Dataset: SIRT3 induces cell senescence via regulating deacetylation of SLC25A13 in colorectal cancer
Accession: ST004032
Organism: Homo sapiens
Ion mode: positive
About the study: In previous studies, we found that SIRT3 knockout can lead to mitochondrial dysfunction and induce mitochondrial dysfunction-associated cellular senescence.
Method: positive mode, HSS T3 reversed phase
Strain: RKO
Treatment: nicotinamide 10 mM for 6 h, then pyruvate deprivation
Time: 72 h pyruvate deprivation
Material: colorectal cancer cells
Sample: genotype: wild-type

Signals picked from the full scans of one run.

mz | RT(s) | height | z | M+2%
97.0284 | 136 | 2.3e6 | - | -
295.9824 | 136 | 6.2e5 | - | -
95.0241 | 136 | 4.3e5 | - | -
210.0593 | 136 | 3.8e5 | - | -
242.9924 | 136 | 2.9e5 | - | -
338.1359 | 136 | 2.9e5 | - | -
230.9689 | 136 | 2.8e5 | - | -
272.0073 | 136 | 2.7e5 | - | -
129.0177 | 136 | 2.7e5 | - | -
211.0678 | 137 | 1.1e6 | - | -
269.0729 | 137 | 5.5e5 | - | -
489.9791 | 137 | 4.3e5 | - | -
347.0231 | 138 | 4.0e6 | 1 | -
189.0860 | 138 | 1.6e6 | - | -
113.0595 | 138 | 8.8e5 | - | -
671.0568 | 138 | 4.3e5 | - | -
166.0492 | 138 | 4.2e5 | - | -
213.0147 | 138 | 2.9e5 | - | -
115.0500 | 139 | 1.5e6 | - | -
247.0911 | 139 | 1.3e6 | - | -
649.0753 | 139 | 1.0e6 | - | -
177.9552 | 139 | 4.8e5 | - | -
304.2467 | 139 | 2.9e5 | - | -
632.1228 | 139 | 2.8e5 | - | -
262.1271 | 139 | 2.6e5 | - | -
227.0650 | 139 | 2.4e5 | - | -
423.9576 | 140 | 9.1e5 | - | -
242.6407 | 140 | 6.1e5 | - | -
245.1118 | 140 | 3.1e5 | - | -
362.9969 | 140 | 2.6e5 | - | -
290.1330 | 141 | 3.7e6 | 1 | -
250.1271 | 141 | 1.2e6 | 1 | -
280.1375 | 141 | 8.3e5 | - | -
454.0833 | 141 | 4.7e5 | - | -
225.1303 | 141 | 3.8e5 | - | -
267.0573 | 142 | 2.6e6 | 1 | -
343.9919 | 142 | 7.2e5 | - | -
179.0442 | 142 | 6.4e5 | - | -
215.9107 | 142 | 2.5e5 | - | -
135.9557 | 142 | 2.5e5 | - | -
